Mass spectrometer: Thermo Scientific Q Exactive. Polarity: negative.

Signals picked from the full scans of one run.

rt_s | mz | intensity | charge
833 | 203.023 | 5.8e5 | -
833 | 273.883 | 5.8e5 | -
835 | 134.894 | 8.4e6 | -
835 | 96.990 | 2.6e6 | -
835 | 216.909 | 9.9e5 | -
835 | 135.894 | 9.2e5 | 1
835 | 226.830 | 6.5e5 | -
836 | 259.839 | 1.1e7 | -
836 | 196.885 | 6.1e6 | -
836 | 136.891 | 2.5e6 | -
836 | 179.882 | 1.8e6 | -
836 | 97.959 | 1.4e6 | -
836 | 260.839 | 1.3e6 | 1
836 | 330.841 | 5.6e5 | -
836 | 276.842 | 5.3e5 | 1
837 | 96.960 | 1.6e8 | 1
837 | 194.927 | 4.9e7 | 1
837 | 75.008 | 2.4e6 | 1
837 | 99.925 | 8.9e5 | -
837 | 261.835 | 7.9e5 | -
837 | 195.926 | 7.1e5 | -
837 | 257.845 | 5.6e5 | -
839 | 174.937 | 4.0e6 | -
839 | 197.885 | 8.2e5 | -
839 | 115.040 | 5.4e5 | 1
840 | 194.906 | 7.4e6 | -
840 | 195.905 | 1.3e6 | -
840 | 232.883 | 9.3e5 | -
840 | 272.883 | 7.0e5 | -
842 | 236.952 | 1.1e6 | -
842 | 115.920 | 7.2e5 | -
845 | 98.972 | 5.9e5 | -
847 | 179.056 | 3.8e6 | 1
847 | 239.077 | 3.2e6 | 1
847 | 157.053 | 1.5e6 | -
850 | 156.990 | 1.3e8 | 1
850 | 254.967 | 4.2e6 | 1
850 | 294.902 | 2.2e6 | 1
850 | 352.944 | 2.0e6 | 1
850 | 158.970 | 1.2e6 | -
850 | 392.879 | 6.9e5 | 1
850 | 252.892 | 5.8e5 | -
850 | 202.012 | 5.5e5 | -
852 | 158.938 | 1.6e6 | -
852 | 310.934 | 1.3e6 | 1
852 | 114.980 | 8.1e5 | -
852 | 142.975 | 6.4e5 | 1
852 | 408.911 | 5.3e5 | 1
853 | 125.900 | 1.1e6 | -
854 | 413.170 | 1.0e6 | 1
856 | 114.936 | 2.9e6 | 1
856 | 353.149 | 1.1e6 | -
857 | 156.928 | 1.1e6 | -
857 | 276.972 | 8.3e5 | 1
862 | 116.934 | 1.3e6 | -
863 | 239.016 | 2.6e6 | 1
863 | 134.894 | 1.4e6 | -
867 | 154.062 | 2.7e6 | 1
869 | 94.980 | 2.8e6 | -
872 | 194.905 | 1.9e6 | -
874 | 83.025 | 9.0e5 | -
876 | 126.905 | 4.7e6 | -
876 | 158.939 | 1.0e6 | -
876 | 146.965 | 8.8e5 | -
876 | 238.993 | 8.8e5 | 1
876 | 236.952 | 8.2e5 | -
876 | 204.970 | 8.1e5 | -
876 | 176.983 | 6.2e5 | -
876 | 260.998 | 6.0e5 | -
877 | 140.963 | 4.4e6 | -
877 | 141.069 | 3.7e6 | -
877 | 172.957 | 1.3e6 | -
877 | 196.994 | 9.0e5 | -
877 | 116.972 | 7.9e5 | -
877 | 286.973 | 6.7e5 | -
877 | 154.947 | 6.4e5 | -
877 | 360.989 | 5.3e5 | 1
879 | 99.006 | 7.3e6 | -
879 | 246.981 | 3.6e6 | 1
879 | 223.125 | 6.2e5 | -
880 | 119.017 | 1.0e7 | 1
880 | 179.038 | 8.9e6 | 1
880 | 221.030 | 6.5e5 | -
880 | 120.016 | 5.4e5 | -
881 | 140.963 | 8.6e6 | -
881 | 328.984 | 3.3e6 | 1
881 | 320.996 | 1.4e6 | -
881 | 402.999 | 1.3e6 | 1
881 | 450.979 | 7.8e5 | -
881 | 368.976 | 7.7e5 | -
881 | 200.054 | 5.2e5 | -
883 | 181.009 | 1.1e7 | 1
883 | 485.002 | 1.0e6 | 1
883 | 532.982 | 8.5e5 | -
883 | 122.022 | 7.3e5 | -
883 | 567.005 | 6.8e5 | 1
884 | 263.012 | 1.3e7 | 1
886 | 116.972 | 1.3e6 | -
887 | 492.989 | 6.3e6 | 1
887 | 127.001 | 2.8e6 | 1
887 | 428.021 | 1.2e6 | -
887 | 614.985 | 8.4e5 | -
887 | 680.957 | 6.5e5 | 1
888 | 709.978 | 8.4e5 | -
888 | 668.976 | 8.3e5 | -
888 | 844.963 | 6.2e5 | -
888 | 140.996 | 5.1e5 | -
890 | 345.015 | 2.0e7 | 1
890 | 223.124 | 1.3e6 | -
890 | 387.265 | 8.9e5 | -
890 | 141.035 | 7.2e5 | -
890 | 778.991 | 7.2e5 | -
890 | 209.004 | 6.6e5 | -
890 | 586.973 | 6.3e5 | 2
890 | 791.980 | 6.2e5 | -
891 | 427.018 | 1.1e7 | -
891 | 656.995 | 9.8e6 | 1
891 | 410.987 | 6.1e6 | 1
891 | 533.991 | 1.0e6 | 2
891 | 750.979 | 9.7e5 | -
891 | 696.988 | 8.4e5 | -
891 | 926.964 | 7.8e5 | -
891 | 627.974 | 7.8e5 | 1
891 | 780.501 | 6.8e5 | -
891 | 762.960 | 6.5e5 | -
891 | 594.989 | 5.4e5 | -
891 | 512.985 | 5.2e5 | -
892 | 574.992 | 9.3e6 | 1
892 | 697.997 | 2.1e6 | 1
892 | 832.981 | 6.2e5 | 2
892 | 141.041 | 5.2e5 | -
894 | 591.024 | 1.8e6 | 1
894 | 862.002 | 1.2e6 | -
894 | 373.010 | 9.3e5 | -
894 | 635.014 | 7.8e5 | 1
894 | 140.998 | 7.8e5 | -
894 | 739.500 | 7.1e5 | -
895 | 509.020 | 6.4e6 | 1
895 | 740.002 | 1.6e6 | -
895 | 553.010 | 1.5e6 | -
895 | 141.035 | 9.6e5 | -
895 | 575.494 | 8.4e5 | -
895 | 141.033 | 5.5e5 | -
895 | 873.983 | 5.2e5 | -
897 | 222.915 | 1.8e6 | -
897 | 291.007 | 9.4e5 | -
898 | 141.017 | 9.3e8 | 1
898 | 224.023 | 1.2e7 | 1
899 | 738.998 | 7.9e6 | -
899 | 305.192 | 2.6e6 | 1
899 | 686.518 | 1.0e6 | -
899 | 469.354 | 9.7e5 | 1
899 | 657.497 | 9.6e5 | -
899 | 127.996 | 8.9e5 | -
899 | 551.442 | 6.0e5 | -
901 | 903.003 | 5.0e6 | 1
901 | 389.030 | 4.0e6 | -
901 | 727.018 | 3.3e6 | -
901 | 809.020 | 2.6e6 | -
901 | 615.994 | 2.6e6 | -
901 | 645.015 | 2.2e6 | -
901 | 387.269 | 1.8e6 | -
901 | 881.048 | 5.9e5 | -
901 | 223.019 | 1.8e8 | -
902 | 985.006 | 2.9e6 | 1
902 | 698.499 | 8.4e5 | -
902 | 645.517 | 8.1e5 | -
902 | 550.623 | 5.0e5 | -
902 | 305.023 | 2.6e8 | 1
902 | 388.029 | 2.3e7 | -
902 | 140.963 | 1.3e7 | 1
902 | 821.001 | 6.6e6 | 1
902 | 850.022 | 1.9e6 | 2
902 | 387.266 | 1.5e6 | -
903 | 471.033 | 3.1e6 | -
903 | 116.972 | 6.6e5 | -
904 | 768.019 | 2.5e6 | -
904 | 635.039 | 1.9e6 | -
904 | 780.000 | 1.5e6 | -
904 | 604.013 | 1.1e6 | -
904 | 944.004 | 1.0e6 | -
904 | 550.616 | 5.4e5 | -
904 | 944.506 | 5.3e5 | -
904 | 142.073 | 5.2e5 | -
905 | 716.041 | 6.1e6 | -
905 | 686.017 | 2.8e6 | 1
905 | 222.913 | 2.1e6 | -
905 | 880.046 | 2.0e6 | -
905 | 386.781 | 1.8e6 | -
905 | 727.520 | 1.3e6 | -
905 | 468.702 | 9.2e5 | -
905 | 551.448 | 5.0e5 | -
906 | 962.048 | 9.9e5 | 1
906 | 140.992 | 6.1e5 | -
906 | 122.022 | 5.7e5 | -
906 | 715.539 | 5.7e5 | -
906 | 879.043 | 8.2e6 | -
906 | 920.043 | 1.3e6 | -
906 | 768.521 | 1.2e6 | -
906 | 797.542 | 1.1e6 | -
